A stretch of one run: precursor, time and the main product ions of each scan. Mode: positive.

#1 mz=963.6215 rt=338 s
133.083,1%
157.105,1%
167.073,1%
175.133,1%
204.159,1%
209.157,1%
229.195,1%
230.149,1%
311.294,2%
312.288,1%
425.328,1%
480.465,1%
495.350,1%
531.387,1%
729.437,1%
942.623,1%
959.620,5%
959.675,3%
960.628,5%
961.168,1%
961.663,3%
963.622,100%

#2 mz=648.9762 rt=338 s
108.082,9%
115.071,17%
117.087,39%
137.102,14%
175.130,43%
195.147,10%
204.150,11%
233.175,24%
244.174,6%
278.988,21%
291.215,12%
296.995,6%
335.051,6%
337.105,100%
338.107,16%
465.186,9%
521.250,8%
645.478,14%
646.446,10%
646.502,10%
647.405,10%
647.448,10%

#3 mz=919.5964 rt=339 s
93.068,1%
165.091,1%
311.297,2%
369.353,1%
477.350,1%
499.379,1%
605.381,1%
635.319,1%
777.544,1%
907.624,1%
915.597,3%
915.658,3%
916.582,2%
916.652,2%
917.531,1%
917.602,2%
917.666,1%
919.595,100%

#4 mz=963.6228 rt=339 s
117.088,1%
204.155,1%
311.296,2%
320.747,1%
361.227,1%
369.359,1%
407.297,1%
461.321,1%
493.350,1%
511.378,1%
517.338,1%
533.358,1%
740.935,1%
950.680,1%
959.629,6%
960.646,5%
960.709,1%
961.190,2%
961.554,1%
961.648,3%
961.970,1%
963.620,100%

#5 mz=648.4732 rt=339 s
87.040,12%
99.075,11%
108.084,19%
115.076,11%
117.088,87%
137.103,46%
157.124,12%
166.123,10%
175.130,67%
204.151,22%
233.174,35%
251.183,12%
262.195,14%
291.219,13%
337.105,100%
338.107,22%
349.260,8%
351.217,12%
645.375,14%
645.482,20%
646.446,9%
646.495,17%

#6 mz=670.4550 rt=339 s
117.088,2%
157.102,2%
177.111,3%
186.123,3%
244.163,2%
289.092,2%
314.205,2%
325.202,2%
331.223,2%
345.158,2%
365.134,5%
650.466,2%
666.455,2%
667.453,15%
667.508,15%
667.782,4%
667.878,2%
668.124,3%
668.386,3%
668.447,5%
668.514,8%
670.456,100%

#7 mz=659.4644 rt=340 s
81.026,34%
99.075,14%
117.088,47%
157.099,20%
175.132,45%
186.123,100%
215.144,83%
233.173,42%
244.165,61%
255.155,16%
273.187,38%
291.216,12%
331.225,12%
389.249,19%
447.294,23%
505.335,14%
563.380,19%
621.417,13%
644.458,14%
656.420,22%
657.413,22%
657.483,44%

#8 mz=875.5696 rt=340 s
207.144,1%
228.158,1%
311.293,1%
413.379,1%
591.297,1%
863.578,1%
871.560,4%
871.623,2%
872.474,1%
872.567,3%
872.643,1%
873.546,1%
873.627,2%
875.570,100%

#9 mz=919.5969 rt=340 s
223.186,1%
259.210,1%
285.188,1%
291.206,1%
387.278,1%
395.369,1%
453.379,1%
482.399,1%
491.368,1%
493.350,1%
499.372,1%
535.334,1%
539.360,1%
569.319,1%
597.275,1%
598.546,1%
837.013,1%
915.603,12%
916.610,7%
917.587,5%
917.662,2%
919.594,100%

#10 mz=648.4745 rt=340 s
87.040,9%
101.089,7%
108.081,59%
115.073,21%
117.088,76%
137.104,52%
157.118,12%
166.127,15%
175.130,44%
195.147,22%
204.152,35%
224.167,12%
233.174,39%
262.194,23%
291.219,8%
337.103,100%
338.103,7%
367.267,7%
425.313,9%
645.479,25%
645.880,10%
646.480,14%

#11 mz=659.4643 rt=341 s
81.026,16%
99.076,16%
115.070,21%
117.086,47%
157.100,35%
175.130,45%
177.116,17%
186.123,100%
215.143,45%
233.173,22%
244.168,43%
273.184,30%
291.217,15%
302.205,16%
389.254,36%
447.289,35%
505.337,22%
563.378,25%
564.388,15%
657.448,29%
657.492,34%
659.464,20%

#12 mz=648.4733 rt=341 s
87.040,18%
97.061,9%
99.078,7%
108.081,52%
115.072,18%
117.087,55%
118.088,8%
137.104,24%
157.119,11%
166.127,17%
175.130,50%
176.133,8%
195.149,19%
204.153,41%
224.172,9%
233.172,25%
291.219,8%
337.105,100%
338.109,17%
645.487,34%
646.436,7%
646.493,7%

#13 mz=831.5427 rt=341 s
84.084,1%
229.219,1%
305.135,1%
311.291,1%
321.241,1%
380.227,1%
493.385,1%
513.357,1%
596.340,1%
719.705,1%
825.984,1%
826.492,1%
827.461,1%
827.532,5%
827.575,3%
828.521,4%
828.680,1%
828.997,1%
829.500,2%
829.555,3%
829.607,2%
831.544,100%

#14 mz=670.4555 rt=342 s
89.056,2%
175.128,2%
179.105,2%
186.120,2%
273.191,3%
301.220,2%
311.297,2%
365.137,5%
389.253,3%
447.290,2%
505.363,2%
667.119,2%
667.391,5%
667.459,10%
667.505,9%
667.790,8%
667.873,2%
668.125,6%
668.440,2%
668.512,3%
668.791,2%
670.455,100%

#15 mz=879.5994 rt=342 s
177.110,1%
311.290,1%
312.297,1%
419.318,1%
485.290,1%
485.354,1%
595.332,1%
858.621,1%
863.590,2%
864.579,1%
864.611,1%
875.571,3%
875.639,3%
875.864,1%
876.575,3%
876.666,2%
877.475,1%
877.622,6%
879.600,100%

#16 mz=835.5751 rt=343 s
227.205,1%
311.293,1%
312.303,1%
471.341,1%
533.372,2%
776.545,1%
819.562,3%
820.561,1%
831.548,3%
831.618,2%
832.555,3%
832.651,1%
833.468,1%
833.592,7%
835.575,100%

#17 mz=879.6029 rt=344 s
293.215,3%
311.292,3%
397.324,3%
445.237,4%
446.221,3%
453.335,3%
459.325,6%
475.319,3%
530.344,3%
639.348,3%
697.557,3%
819.552,5%
858.604,3%
859.750,3%
863.578,8%
864.580,5%
875.120,4%
875.571,16%
876.585,20%
877.525,8%
877.622,24%
879.602,100%

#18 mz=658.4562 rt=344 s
81.026,17%
115.070,33%
117.087,24%
156.094,16%
173.115,14%
177.117,13%
185.113,25%
186.122,36%
214.136,27%
233.169,14%
243.155,14%
267.174,14%
272.178,20%
329.189,12%
387.242,14%
445.279,13%
447.293,21%
501.305,11%
505.332,13%
655.435,100%
655.934,39%
656.440,49%

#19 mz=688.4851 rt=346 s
115.072,21%
117.088,50%
118.089,17%
157.098,34%
157.118,23%
175.131,72%
186.122,77%
215.143,100%
235.159,17%
244.168,58%
273.183,23%
313.197,18%
505.335,27%
531.383,19%
563.380,21%
621.418,20%
685.397,32%
685.480,52%
685.906,27%
685.944,24%
686.484,32%
688.495,61%

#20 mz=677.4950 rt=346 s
108.082,12%
115.073,10%
117.088,40%
137.103,31%
157.121,12%
175.132,65%
204.153,13%
233.173,47%
262.195,9%
291.216,26%
311.300,10%
312.297,8%
337.102,37%
349.261,8%
365.136,100%
366.133,19%
425.320,9%
674.408,72%
674.492,28%
674.914,59%
675.451,17%
677.494,16%

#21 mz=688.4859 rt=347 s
99.077,21%
117.088,54%
157.103,35%
157.116,30%
175.132,45%
186.121,100%
215.143,58%
233.173,19%
244.165,45%
273.189,33%
302.208,28%
389.257,22%
447.297,28%
505.332,24%
563.372,23%
621.417,33%
679.459,28%
685.407,49%
685.487,52%
685.907,23%
686.398,23%
688.491,26%

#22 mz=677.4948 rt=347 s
99.077,17%
108.082,97%
115.072,29%
117.087,100%
137.104,45%
157.121,26%
166.128,28%
175.132,80%
195.149,15%
204.154,50%
233.173,65%
262.196,22%
291.216,15%
337.102,44%
365.135,92%
366.135,30%
674.409,61%
674.479,28%
674.914,45%
675.371,16%
675.460,24%
677.490,22%

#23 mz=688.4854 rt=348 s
99.076,30%
115.073,24%
117.089,47%
157.102,38%
157.115,25%
175.129,32%
186.122,98%
215.144,76%
233.176,28%
244.164,43%
273.190,18%
313.201,22%
389.251,32%
447.294,32%
505.332,43%
563.379,43%
621.417,26%
685.402,22%
685.468,32%
685.904,21%
686.451,100%
686.952,71%

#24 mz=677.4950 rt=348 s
87.038,16%
99.076,19%
108.081,88%
115.072,30%
117.087,93%
137.105,70%
157.122,18%
166.124,83%
175.131,97%
195.147,14%
204.155,52%
233.175,89%
262.196,28%
291.214,32%
337.103,49%
349.257,18%
365.136,100%
674.406,66%
674.488,35%
674.919,44%
675.414,30%
675.493,19%

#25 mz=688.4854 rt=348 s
81.025,20%
99.076,29%
115.073,22%
117.088,70%
157.101,26%
175.133,54%
186.123,100%
214.136,27%
215.143,71%
233.173,34%
244.166,63%
273.188,43%
302.209,29%
389.251,30%
447.295,26%
505.335,24%
621.415,25%
685.415,21%
685.483,24%
686.452,75%
686.950,68%
688.486,20%

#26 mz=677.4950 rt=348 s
87.040,27%
99.075,14%
108.081,83%
115.072,28%
117.087,77%
137.103,92%
157.118,16%
166.125,42%
175.131,100%
204.154,33%
233.175,76%
262.196,23%
291.218,15%
337.108,36%
365.137,80%
366.139,21%
367.266,11%
674.415,34%
674.491,14%
674.915,24%
675.417,19%
675.491,14%

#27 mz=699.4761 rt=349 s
87.040,1%
101.092,1%
175.126,1%
186.121,2%
191.139,1%
215.141,3%
255.159,1%
273.186,2%
331.224,1%
349.192,1%
389.258,1%
687.476,2%
688.987,2%
695.531,1%
696.426,10%
696.519,1%
696.922,4%
696.984,3%
697.430,3%
697.517,4%
697.911,2%
699.475,100%

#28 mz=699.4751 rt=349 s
99.077,2%
101.091,2%
117.089,2%
175.132,1%
185.113,2%
215.148,2%
244.166,1%
264.183,2%
302.210,1%
323.259,1%
349.181,2%
621.419,2%
683.507,2%
689.002,2%
695.441,2%
696.434,7%
696.522,2%
696.927,12%
697.005,2%
697.426,7%
697.509,3%
699.474,100%

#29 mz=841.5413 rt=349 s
217.101,1%
313.239,1%
323.090,1%
367.109,3%
411.140,2%
445.315,1%
455.163,3%
471.321,2%
489.342,6%
499.350,1%
533.365,5%
534.381,2%
595.315,1%
820.559,1%
821.581,1%
837.547,2%
837.606,2%
838.017,1%
838.574,2%
839.531,4%
839.579,4%
841.542,100%

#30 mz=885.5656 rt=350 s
323.088,2%
411.138,2%
441.373,1%
455.160,1%
468.381,1%
471.328,1%
489.341,2%
499.178,1%
515.368,2%
516.366,1%
533.372,4%
551.297,2%
577.385,3%
578.397,1%
595.320,1%
864.590,1%
865.604,1%
881.587,2%
882.586,2%
882.639,1%
883.578,4%
885.567,100%

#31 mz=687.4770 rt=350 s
81.026,40%
115.071,53%
117.088,48%
157.100,45%
157.120,33%
175.132,58%
185.115,100%
186.121,91%
214.134,50%
215.145,43%
233.172,33%
244.164,47%
273.186,68%
387.235,29%
389.250,33%
447.297,30%
505.334,30%
621.417,29%
684.443,53%
684.951,64%
685.436,36%
685.510,31%

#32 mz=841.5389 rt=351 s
367.109,1%
401.299,1%
411.133,4%
445.303,1%
451.343,1%
471.334,3%
489.342,4%
490.341,1%
507.272,1%
515.357,1%
531.362,1%
533.363,5%
534.348,1%
534.366,1%
551.300,1%
820.570,2%
821.576,1%
837.578,1%
838.511,2%
838.691,1%
839.561,4%
841.539,100%

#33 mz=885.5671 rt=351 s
306.889,1%
439.352,4%
440.360,2%
441.373,2%
445.312,1%
455.165,1%
455.345,1%
471.325,1%
490.338,1%
533.361,2%
534.369,2%
548.334,1%
551.301,1%
577.397,1%
578.398,1%
595.314,1%
864.596,1%
865.598,1%
881.551,1%
883.596,5%
883.692,1%
885.567,100%

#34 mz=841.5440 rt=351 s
175.132,1%
321.241,1%
323.089,1%
367.115,2%
375.200,1%
411.141,2%
427.309,1%
445.312,2%
446.317,2%
471.325,2%
489.343,4%
533.365,5%
534.362,2%
551.295,3%
595.318,2%
820.564,2%
821.550,1%
837.559,2%
837.599,2%
839.509,2%
839.583,3%
841.542,100%

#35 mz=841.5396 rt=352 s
177.109,1%
279.057,1%
323.079,1%
331.168,1%
337.109,1%
367.115,2%
383.283,1%
411.141,1%
427.311,1%
445.315,3%
455.167,1%
471.329,2%
489.340,4%
490.346,1%
507.308,1%
533.362,3%
551.299,1%
577.378,1%
838.561,1%
839.498,1%
839.582,4%
841.540,100%

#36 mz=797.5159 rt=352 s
115.072,1%
159.136,1%
279.060,1%
323.090,2%
337.108,2%
357.255,1%
367.111,3%
383.264,1%
411.137,3%
427.306,1%
445.315,5%
446.312,1%
489.343,5%
490.346,1%
507.296,1%
533.367,2%
551.292,1%
776.521,1%
794.552,1%
795.498,2%
795.547,2%
797.515,100%

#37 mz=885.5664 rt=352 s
287.146,1%
323.088,1%
367.097,1%
393.205,1%
401.288,1%
411.142,1%
439.357,7%
440.364,3%
445.323,2%
455.169,1%
471.322,3%
489.335,2%
533.366,5%
534.370,2%
577.389,2%
595.315,2%
864.581,3%
881.604,1%
882.527,1%
883.581,2%
883.610,2%
885.567,100%

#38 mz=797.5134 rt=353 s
117.088,1%
133.083,1%
184.071,2%
227.132,1%
323.087,3%
339.251,1%
365.138,1%
367.115,4%
383.274,2%
401.285,1%
411.139,3%
428.312,1%
445.313,3%
446.317,1%
483.381,2%
489.337,8%
490.342,1%
533.370,1%
549.320,1%
794.574,2%
795.556,4%
797.515,100%

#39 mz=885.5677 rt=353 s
367.112,1%
401.284,1%
411.141,3%
427.364,2%
439.358,6%
440.362,2%
445.312,3%
455.164,2%
471.323,2%
489.338,2%
533.368,7%
534.364,2%
551.297,1%
577.393,3%
595.322,2%
621.422,1%
864.583,3%
865.590,2%
866.593,1%
882.598,1%
883.602,1%
885.567,100%

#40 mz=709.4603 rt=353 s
79.059,2%
99.075,3%
108.081,2%
117.087,5%
137.105,3%
166.126,2%
175.129,5%
233.174,3%
279.059,2%
291.214,2%
323.087,6%
365.136,8%
366.144,2%
367.113,2%
367.263,2%
401.289,8%
402.288,3%
445.311,6%
707.400,17%
707.501,7%
707.933,4%
709.461,100%

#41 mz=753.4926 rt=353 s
279.061,1%
287.147,1%
293.207,2%
323.086,3%
357.263,1%
365.146,2%
367.116,3%
383.271,1%
401.287,3%
427.299,1%
428.333,1%
445.313,12%
446.323,2%
489.344,2%
490.351,2%
507.266,1%
750.493,1%
750.586,1%
751.467,3%
751.505,4%
751.585,2%
753.487,100%

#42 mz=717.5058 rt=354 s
81.025,21%
115.069,21%
117.088,87%
157.101,48%
175.130,93%
186.121,50%
206.140,18%
215.144,48%
233.173,50%
243.157,46%
244.164,89%
273.190,35%
291.214,20%
302.200,23%
302.709,19%
331.221,26%
389.252,46%
390.261,17%
447.293,27%
621.417,24%
679.458,35%
715.527,100%

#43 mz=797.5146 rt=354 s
175.141,1%
323.086,1%
367.115,4%
368.118,1%
383.280,2%
401.277,1%
411.142,1%
427.298,1%
445.313,4%
446.319,2%
483.383,2%
484.394,2%
489.342,3%
496.343,1%
507.268,2%
533.361,1%
551.297,1%
777.532,1%
793.579,1%
794.563,1%
795.546,3%
797.513,100%

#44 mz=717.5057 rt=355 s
81.027,18%
99.076,32%
101.092,29%
115.071,20%
117.087,80%
157.101,17%
175.131,83%
186.123,100%
206.140,21%
215.144,97%
233.172,48%
244.166,40%
273.188,55%
302.210,34%
313.199,17%
331.228,36%
389.250,26%
447.293,39%
505.333,42%
563.384,36%
715.525,55%
717.497,25%

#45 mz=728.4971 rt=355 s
99.075,2%
108.078,2%
117.086,5%
137.105,3%
166.125,3%
175.132,3%
186.123,2%
215.145,3%
233.174,4%
273.190,2%
337.104,10%
389.251,2%
447.288,2%
505.333,3%
724.461,3%
724.975,5%
725.468,8%
725.522,2%
726.022,2%
726.430,2%
726.515,2%
728.497,100%

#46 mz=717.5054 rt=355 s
81.026,22%
99.075,19%
115.071,32%
117.087,50%
157.102,33%
157.117,26%
175.131,44%
186.122,100%
215.144,55%
233.174,36%
244.167,71%
273.186,52%
302.207,37%
302.707,20%
331.217,22%
389.252,47%
447.293,47%
505.338,42%
563.376,26%
621.415,23%
679.465,22%
715.522,27%

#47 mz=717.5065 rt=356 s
81.026,27%
115.072,24%
117.087,85%
157.100,35%
157.121,27%
175.130,47%
185.115,41%
186.122,100%
215.144,72%
233.174,40%
235.162,20%
244.164,75%
273.188,62%
302.207,29%
331.226,17%
389.254,25%
447.289,34%
505.333,28%
563.377,28%
621.418,27%
679.457,27%
715.531,26%

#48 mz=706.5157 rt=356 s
87.039,10%
99.075,27%
101.092,13%
108.082,58%
115.072,20%
117.087,60%
137.103,38%
157.119,27%
166.124,20%
175.132,100%
195.149,22%
204.153,42%
233.173,69%
262.197,25%
291.215,29%
320.240,13%
323.082,13%
367.265,11%
401.283,14%
483.351,10%
687.477,19%
702.953,17%

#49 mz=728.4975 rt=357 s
99.076,2%
108.082,4%
117.086,4%
157.099,3%
166.125,3%
175.131,2%
177.116,2%
215.147,2%
233.174,2%
234.836,2%
389.250,3%
447.290,2%
563.385,2%
621.423,2%
724.963,4%
725.416,2%
725.480,2%
725.521,4%
726.020,3%
726.438,2%
726.534,2%
728.497,100%

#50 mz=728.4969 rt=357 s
85.096,2%
115.071,2%
117.087,4%
137.103,3%
157.118,2%
175.134,2%
186.120,3%
215.152,3%
231.061,2%
233.175,2%
244.167,3%
447.297,2%
505.338,3%
621.418,2%
724.968,3%
725.408,2%
725.478,2%
725.518,3%
726.012,4%
726.432,2%
726.518,2%
728.497,100%

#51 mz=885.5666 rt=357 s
117.086,1%
367.120,3%
383.276,2%
393.218,1%
401.283,2%
411.136,1%
445.310,2%
455.172,2%
471.344,1%
489.339,3%
507.265,1%
533.374,3%
535.356,1%
551.302,2%
577.408,1%
595.325,1%
639.345,1%
865.588,2%
881.550,1%
882.592,1%
883.599,2%
885.566,100%

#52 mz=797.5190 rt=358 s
177.114,1%
243.127,1%
279.060,1%
323.089,2%
337.102,2%
357.265,2%
367.113,3%
383.274,2%
401.287,4%
411.141,1%
445.314,5%
446.322,2%
483.381,1%
489.341,4%
490.344,1%
525.277,1%
533.364,1%
793.543,1%
794.448,1%
794.543,1%
795.552,3%
797.514,100%

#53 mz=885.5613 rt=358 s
175.125,1%
357.250,2%
367.111,2%
401.289,1%
411.139,1%
427.292,1%
445.317,4%
471.333,1%
489.340,3%
490.337,1%
507.269,1%
533.357,2%
534.369,1%
551.298,2%
577.388,1%
578.392,1%
864.581,2%
865.586,1%
881.605,1%
882.616,1%
883.578,1%
885.566,100%

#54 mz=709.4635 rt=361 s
115.050,1%
137.105,1%
175.128,1%
279.057,2%
313.234,1%
323.084,2%
324.101,1%
357.262,7%
358.275,1%
365.139,6%
366.136,2%
366.172,1%
401.285,5%
419.217,1%
445.316,2%
508.268,1%
621.409,1%
690.461,1%
705.946,1%
707.411,1%
707.501,5%
709.462,100%

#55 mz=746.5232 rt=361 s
99.075,17%
101.091,22%
115.071,16%
117.086,45%
157.114,16%
175.132,25%
186.123,54%
215.142,33%
233.174,32%
244.165,16%
273.188,40%
291.221,17%
302.205,24%
331.222,26%
389.257,29%
447.287,26%
563.369,22%
731.503,65%
732.510,28%
737.500,16%
743.555,30%
744.840,100%

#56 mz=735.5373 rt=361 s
101.090,14%
117.089,24%
137.102,21%
157.121,10%
166.124,10%
175.129,18%
195.146,10%
204.151,19%
233.177,23%
247.831,8%
262.198,8%
291.215,11%
313.194,9%
337.106,9%
380.248,12%
409.268,17%
438.789,10%
467.309,13%
487.323,8%
732.445,14%
732.509,45%
733.536,100%

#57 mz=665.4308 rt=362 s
117.087,1%
175.131,1%
177.088,1%
273.183,1%
279.059,1%
313.235,1%
323.090,2%
325.198,2%
339.250,1%
357.261,10%
358.265,2%
365.135,2%
401.288,3%
419.223,2%
437.217,1%
481.256,1%
662.467,2%
662.529,1%
663.466,7%
663.533,2%
663.911,1%
665.436,100%

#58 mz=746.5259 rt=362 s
99.075,18%
101.092,20%
117.087,51%
157.116,27%
175.133,35%
186.123,65%
215.143,41%
233.175,22%
244.167,62%
273.187,22%
302.205,16%
302.710,16%
331.225,30%
389.257,16%
447.292,34%
505.332,17%
563.377,25%
621.419,17%
679.456,17%
731.508,16%
737.504,19%
744.846,100%

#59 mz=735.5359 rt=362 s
87.039,27%
99.074,35%
108.083,40%
115.069,33%
117.088,90%
157.120,38%
166.126,95%
175.130,87%
195.148,35%
204.153,52%
233.174,100%
234.176,33%
262.194,24%
291.209,28%
320.740,21%
409.268,21%
447.292,36%
496.327,26%
525.348,38%
732.447,25%
732.503,29%
733.545,55%

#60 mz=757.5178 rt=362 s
117.089,3%
157.118,2%
291.215,2%
323.087,3%
331.229,2%
339.246,2%
357.262,2%
367.114,3%
401.289,7%
445.318,4%
446.321,1%
447.294,2%
489.350,1%
505.332,1%
666.436,1%
753.488,36%
754.493,62%
755.029,2%
755.496,16%
755.556,8%
755.601,5%
757.518,100%

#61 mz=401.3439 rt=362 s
101.094,4%
133.966,4%
135.111,17%
163.073,5%
164.074,3%
177.166,6%
199.070,4%
203.161,5%
219.210,4%
220.222,5%
241.201,5%
269.212,4%
273.252,6%
275.273,27%
276.278,6%
299.150,4%
349.268,4%
377.003,4%
378.005,9%
379.012,4%
399.308,58%
401.345,100%

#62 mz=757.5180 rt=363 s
115.073,1%
166.127,1%
186.121,2%
215.145,1%
273.185,2%
291.216,1%
323.091,2%
339.246,1%
357.260,1%
367.114,2%
389.250,1%
401.286,3%
402.290,2%
445.315,3%
446.313,1%
561.378,1%
753.489,26%
754.491,40%
755.039,3%
755.496,15%
756.013,1%
757.517,100%

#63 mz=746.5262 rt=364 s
99.075,32%
101.093,23%
115.071,28%
117.087,47%
157.103,33%
157.117,29%
175.131,70%
185.115,37%
186.122,100%
214.136,29%
215.144,84%
233.175,51%
244.165,89%
273.186,93%
302.207,34%
389.247,24%
447.294,34%
505.336,33%
563.374,33%
621.415,34%
679.459,29%
744.843,78%

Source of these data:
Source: Homo sapiens
Acquired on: maXis
This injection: material: skin; clinical group: healthy
Title: DrugMetabolism
